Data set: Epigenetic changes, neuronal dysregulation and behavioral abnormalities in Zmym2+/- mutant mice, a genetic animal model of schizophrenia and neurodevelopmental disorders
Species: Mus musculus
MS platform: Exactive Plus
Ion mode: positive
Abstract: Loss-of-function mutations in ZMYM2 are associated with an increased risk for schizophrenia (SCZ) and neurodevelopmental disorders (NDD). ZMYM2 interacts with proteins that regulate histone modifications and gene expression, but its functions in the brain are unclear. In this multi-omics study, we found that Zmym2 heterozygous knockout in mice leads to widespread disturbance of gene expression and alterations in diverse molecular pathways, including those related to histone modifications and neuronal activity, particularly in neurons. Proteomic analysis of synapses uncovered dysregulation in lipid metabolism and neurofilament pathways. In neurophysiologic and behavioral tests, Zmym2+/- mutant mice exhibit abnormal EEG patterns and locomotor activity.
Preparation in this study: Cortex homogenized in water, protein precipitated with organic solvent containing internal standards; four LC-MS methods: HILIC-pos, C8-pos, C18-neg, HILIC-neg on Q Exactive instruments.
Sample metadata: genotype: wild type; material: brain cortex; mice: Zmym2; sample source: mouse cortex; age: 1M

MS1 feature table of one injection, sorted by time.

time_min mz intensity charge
3.42 508.312 8.1e4 1
3.43 392.228 1.1e5 1
3.43 290.269 8.9e4 1
3.43 258.243 8.3e4 -
3.44 225.110 2.0e5 1
3.44 552.338 7.8e4 1
3.45 399.179 1.9e5 1
3.45 365.046 1.0e5 -
3.45 346.223 8.2e4 -
3.46 385.184 2.1e5 1
3.47 290.985 1.0e5 -
3.48 293.173 8.2e4 -
3.48 252.158 7.6e4 -
3.49 337.200 7.9e4 -
3.49 656.073 1.4e5 1
3.50 261.110 3.1e5 1
3.50 236.077 8.7e4 -
3.50 268.189 3.8e5 -
3.50 236.162 1.4e5 1
3.51 500.084 2.9e5 1
3.51 384.296 1.6e5 1
3.51 552.266 1.6e5 1
3.51 366.107 8.6e4 -
3.51 505.040 1.9e5 1
3.51 367.270 8.4e4 -
3.52 251.128 6.4e5 1
3.52 239.127 7.7e4 -
3.53 273.110 3.3e5 1
3.53 268.239 2.8e5 1
3.53 356.280 1.3e5 1
3.54 348.311 7.8e5 1
3.54 238.178 1.1e5 -
3.54 316.285 2.6e5 1
3.54 463.218 9.0e4 1
3.54 441.211 9.6e4 -
3.55 436.255 1.3e5 1
3.55 420.260 7.5e4 -
3.56 235.133 1.6e5 1
3.56 343.210 8.8e4 -
3.56 289.141 8.7e4 -
3.56 227.212 1.1e5 1
3.57 347.222 6.9e5 1
3.57 280.189 1.0e5 -
3.57 369.204 1.0e5 1
3.57 293.085 8.1e4 -
3.58 328.285 1.3e5 1
3.58 836.545 7.8e4 -
3.58 307.097 3.4e5 1
3.58 288.130 1.5e5 -
3.58 304.285 1.1e5 1
3.58 272.222 9.4e4 -
3.58 360.311 2.0e5 1
3.58 329.079 1.9e5 1
3.59 362.218 3.4e5 1
3.59 638.303 1.7e5 1
3.59 281.173 1.2e5 -
3.60 320.244 2.1e5 1
3.61 526.287 9.2e4 1
3.62 531.242 1.8e5 1
3.62 452.250 3.8e5 1
3.62 364.270 2.5e5 1
3.62 237.185 2.1e5 1
3.63 353.082 7.7e5 1
3.63 331.100 4.3e5 1
3.63 348.127 2.8e5 1
3.63 457.205 2.6e5 1
3.63 369.056 1.2e5 -
3.63 455.226 9.0e4 -
3.63 266.173 6.0e5 1
3.64 244.191 3.5e5 1
3.64 255.196 1.8e5 1
3.64 450.270 1.6e5 -
3.64 362.142 1.3e5 1
3.64 408.296 1.7e5 1
3.64 333.049 9.9e4 -
3.64 339.157 8.3e4 -
3.65 346.295 8.1e4 -
3.65 247.133 1.7e5 -
3.65 242.212 1.2e5 -
3.65 298.178 1.2e5 -
3.65 305.172 9.9e4 -
3.66 362.327 7.9e5 1
3.66 279.093 2.7e5 1
3.66 255.159 2.2e5 -
3.66 434.275 1.1e5 1
3.66 452.322 8.2e4 1
3.67 283.019 3.1e5 1
3.67 305.001 1.1e5 -
3.67 243.196 1.1e5 -
3.67 292.227 9.4e4 -
3.67 383.168 3.9e5 1
3.67 330.300 2.6e5 1
3.67 383.183 2.4e5 1
3.67 300.046 2.3e5 -
3.67 392.228 2.2e5 -
3.67 442.338 2.1e5 1
3.67 302.042 8.2e4 -
3.67 427.267 8.1e4 -
3.67 241.141 6.3e5 1
3.67 378.227 2.4e5 1
3.67 309.168 9.4e4 -
3.68 724.339 1.7e5 1
3.68 423.236 1.5e5 1
3.68 374.327 1.2e5 1
3.68 487.288 1.2e5 1
3.68 367.211 8.6e4 -
3.68 238.180 7.8e4 -
3.68 254.175 1.6e5 1
3.68 455.262 1.5e5 -
3.68 383.243 9.9e4 -
3.68 342.300 8.7e4 -
3.69 318.301 1.1e5 -
3.69 236.081 8.7e4 -
3.70 422.254 4.2e5 1
3.70 236.084 9.7e4 -
3.70 427.209 1.5e5 1
3.71 300.157 8.7e4 -
3.71 233.154 1.1e5 -
3.71 298.199 9.0e4 -
3.71 375.215 1.7e5 1
3.71 317.211 1.0e5 1
3.71 272.259 8.4e4 -
3.72 466.280 4.3e5 1
3.72 534.255 3.9e5 1
3.72 370.259 3.7e5 1
3.72 418.244 1.8e5 -
3.72 335.222 1.6e5 1
3.72 384.274 1.1e5 -
3.72 332.183 1.0e5 -
3.72 426.306 7.7e4 -
3.72 652.318 7.3e5 1
3.72 265.144 1.4e5 1
3.72 233.118 1.1e5 -
3.72 425.215 1.0e5 1
3.72 310.201 8.3e4 -
3.73 390.358 4.5e5 1
3.73 343.188 3.1e5 1
3.73 510.307 2.1e5 1
3.73 260.258 1.6e5 1
3.73 257.222 1.4e5 1
3.73 609.388 3.1e5 1
3.74 332.162 5.1e5 -
3.74 325.249 4.5e5 1
3.74 220.133 8.5e4 -
3.74 233.190 7.6e4 -
3.74 234.185 5.0e5 1
3.74 529.271 2.4e5 1
3.74 554.333 1.2e5 -
3.75 242.175 1.2e5 -
3.75 357.225 8.0e4 -
3.75 294.206 1.4e5 1
3.75 292.191 8.8e4 -
3.75 360.311 8.1e4 -
3.76 251.000 3.8e5 1
3.76 358.051 1.1e5 -
3.77 376.342 5.8e5 1
3.77 360.047 1.2e5 -
3.77 348.990 1.2e5 -
3.77 350.987 1.1e5 -
3.77 224.063 1.8e5 -
3.77 265.053 9.6e4 -
3.77 236.059 8.2e4 -
3.77 224.165 7.7e4 -
3.78 333.167 1.4e5 -
3.78 264.055 1.2e5 -
3.78 620.292 2.3e5 1
3.78 344.316 2.3e5 1
3.78 269.174 2.0e5 -
3.79 301.199 6.4e5 1
3.79 311.185 3.7e5 1
3.79 279.217 3.6e5 1
3.79 346.332 1.9e5 -
3.79 328.212 9.9e4 -
3.79 738.355 5.6e5 1
3.79 500.380 1.7e5 1
3.79 346.165 9.4e4 -
3.79 355.210 9.1e4 -
3.79 309.204 7.1e5 1
3.79 315.123 2.1e5 1
3.79 249.146 2.0e5 -
3.79 337.105 1.9e5 1
3.79 332.149 1.5e5 -
3.79 242.212 9.9e4 -
3.79 296.220 9.3e4 -
3.79 323.184 7.6e4 -
3.80 220.170 9.4e4 -
3.80 263.125 9.2e4 -
3.80 227.201 5.7e5 1
3.81 225.091 1.5e5 1
3.81 576.194 7.5e4 1
3.81 307.188 1.7e5 1
3.81 242.284 1.4e5 1
3.82 371.241 6.2e5 1
3.82 339.214 3.4e5 1
3.82 295.190 3.0e5 1
3.82 341.129 2.6e5 1
3.82 370.332 1.1e5 -
3.82 286.274 1.1e5 -
3.82 236.201 1.1e5 -
3.82 285.206 1.9e5 1
3.82 308.220 1.9e5 1
3.82 302.233 9.5e4 -
3.83 280.188 2.2e5 1
3.83 326.233 1.5e5 1
3.83 530.255 1.3e5 1
3.83 228.268 1.2e5 1
3.83 424.132 8.9e4 -
3.83 402.150 7.8e4 -
3.83 277.180 7.7e5 1
3.83 258.206 4.2e5 1
3.83 299.162 2.6e5 1
3.83 226.180 2.6e5 1
3.83 238.144 1.8e5 -
3.83 254.211 1.4e5 -
3.83 339.154 1.4e5 1
3.84 318.301 2.9e5 1
3.84 241.179 9.0e4 -
3.84 281.211 1.4e5 -
3.84 231.159 1.3e5 -
3.85 824.392 1.4e5 1
3.85 256.300 1.1e5 1
3.85 227.162 1.3e5 -
3.85 251.164 1.2e5 -
3.85 351.216 9.3e4 -
3.85 267.158 8.8e4 -
3.85 330.264 8.3e4 -
3.85 461.345 8.2e4 -
3.86 417.320 8.3e4 2
3.86 471.131 1.5e5 -
3.87 432.369 5.1e5 1
3.87 269.211 2.0e5 -
3.87 367.188 1.3e5 1
3.87 407.233 1.0e5 -
3.87 419.241 8.1e4 -
3.87 236.084 7.9e4 -
3.87 394.083 7.8e4 -
3.87 439.332 7.8e4 2
3.87 243.159 7.9e5 1
3.87 225.149 5.9e5 1
3.87 253.180 4.7e5 1
3.87 265.141 3.5e5 1
3.87 283.190 1.5e5 -
3.87 285.290 1.5e5 1
3.87 287.123 1.4e5 -
3.87 372.101 8.6e4 -
3.88 221.117 6.2e5 1
3.88 272.259 1.5e5 -
3.88 388.342 1.3e5 -
3.88 272.222 9.3e4 -
3.88 706.328 5.1e5 1
3.88 228.196 4.0e5 1
3.88 271.274 1.4e5 -
3.88 558.421 1.3e5 1
3.88 353.231 1.2e5 -
3.88 328.212 7.6e4 -
3.89 307.248 2.4e5 1
3.89 316.285 1.7e5 -
3.89 304.248 1.5e5 -
3.89 680.349 1.0e5 1
3.89 324.274 8.5e4 -
3.89 296.220 3.2e5 1
3.89 373.351 1.8e5 1
3.89 242.212 1.3e5 -
3.90 348.275 3.0e5 1
3.90 290.269 1.1e5 -
3.90 238.068 5.4e5 -
3.90 392.301 2.7e5 1
3.91 372.348 6.3e5 -
3.91 452.245 3.1e5 1
3.91 256.227 2.9e5 1
3.91 274.180 2.6e5 1
3.91 310.236 2.4e5 1
3.91 436.328 1.8e5 1
3.91 516.209 1.5e5 1
3.91 265.179 1.6e5 -
3.92 276.196 7.7e5 1
3.92 257.211 1.6e5 1
3.92 325.200 1.9e5 -
3.92 328.321 1.7e5 1
3.92 270.316 1.7e5 -
3.92 299.222 1.0e5 -
3.93 332.279 1.6e5 -
3.93 225.185 1.2e5 -
3.93 303.138 9.2e4 -
3.93 301.285 3.1e5 -
3.93 376.306 1.4e5 1
3.93 306.205 8.8e4 -
3.94 458.181 1.5e5 1
3.94 288.254 1.4e5 -
3.94 323.220 1.1e5 -
3.94 310.272 9.3e4 -
3.94 288.263 8.0e4 -
3.94 332.316 4.5e5 1
3.94 420.332 1.5e5 1
3.94 268.227 8.9e4 -
3.95 294.207 2.5e5 1
3.95 792.366 1.6e5 1
3.95 464.359 1.1e5 -
3.95 309.206 5.1e5 1
3.95 337.236 1.3e5 -
3.95 358.121 1.2e5 1
3.95 239.128 9.8e4 -
3.95 256.264 4.0e5 -
3.95 258.280 1.4e5 -
3.95 349.060 1.3e5 -
3.96 269.173 4.3e5 1
3.96 350.306 1.7e5 1
3.96 297.243 2.7e5 1
3.96 341.232 1.3e5 -
3.97 229.180 9.1e4 -
3.97 387.193 7.4e5 1
3.97 409.176 5.5e5 1
3.97 418.236 2.3e5 1
3.97 374.363 1.9e5 1
3.97 425.150 1.3e5 1
3.97 404.220 8.3e4 1
3.98 423.289 1.2e5 1
3.98 665.953 3.1e5 1
3.98 295.227 2.5e5 -
3.98 395.363 1.1e5 -
3.98 344.280 7.5e4 -
3.99 447.915 5.9e5 1
3.99 456.865 5.1e5 1
3.99 461.931 3.8e5 1
3.99 445.918 2.9e5 1
3.99 451.909 2.2e5 -
3.99 272.259 1.8e5 -
3.99 465.925 1.4e5 -
3.99 669.947 1.3e5 1
3.99 468.844 1.1e5 -
3.99 270.207 8.7e4 -
3.99 270.280 7.9e4 -
3.99 241.216 3.3e5 1
3.99 459.934 2.0e5 -
3.99 663.957 1.6e5 1
3.99 616.464 1.3e5 1
3.99 300.326 1.2e5 1
3.99 470.842 9.3e4 -
3.99 236.062 8.4e4 -
3.99 305.248 7.9e4 -
4.00 225.091 7.8e4 -
4.01 286.274 5.5e5 1
4.01 338.267 2.2e5 1
4.01 311.222 1.1e5 -
4.01 315.157 8.2e4 -
4.01 381.252 7.6e4 -
4.02 240.232 5.0e5 1
4.02 257.175 4.4e5 1
4.02 310.201 2.5e5 1
4.02 285.206 1.7e5 -
4.02 227.248 1.6e5 1
4.02 316.285 1.0e5 -
4.02 325.237 8.0e4 -
4.02 296.222 8.0e4 -
4.02 360.181 1.1e5 1
4.03 382.316 1.3e5 -
4.03 236.084 7.9e4 -
4.03 407.183 1.9e5 1
4.03 384.395 1.5e5 1
4.03 314.305 9.1e4 -
4.03 235.170 7.8e5 1
4.03 221.154 5.5e5 1
4.03 249.184 2.9e5 1
4.03 265.216 1.8e5 1
4.03 402.228 1.5e5 -
4.04 367.246 5.6e5 1
4.04 399.272 3.3e5 1
4.04 327.253 2.2e5 -
4.04 313.238 2.0e5 1
4.04 289.178 1.5e5 -
4.05 291.196 3.8e5 1
4.05 512.245 1.7e5 1
4.05 308.222 1.5e5 1
4.05 271.227 1.4e5 1
4.05 594.161 1.3e5 1
4.05 239.201 1.2e5 -
4.05 331.188 5.7e5 1
4.05 238.144 4.9e5 1
4.05 346.332 3.5e5 1
4.05 309.243 1.2e5 -
4.05 432.311 1.1e5 -
4.05 384.139 8.7e4 -
4.05 294.206 8.0e4 -
4.06 283.226 1.5e5 1
4.06 279.194 1.2e5 -
4.06 305.220 1.1e5 1
4.06 340.248 9.8e4 -
4.06 315.136 7.5e4 -
4.06 341.094 2.0e5 1
4.07 440.278 1.1e5 1
4.07 413.288 7.8e4 -
4.08 313.144 2.3e5 1
4.08 286.238 1.4e5 -
4.08 242.284 1.2e5 -
4.08 299.079 1.3e5 -
4.08 315.093 9.6e4 -
4.08 299.062 8.5e4 -
4.09 346.135 3.3e5 1
4.09 332.120 1.8e5 1
4.09 281.051 1.7e5 -
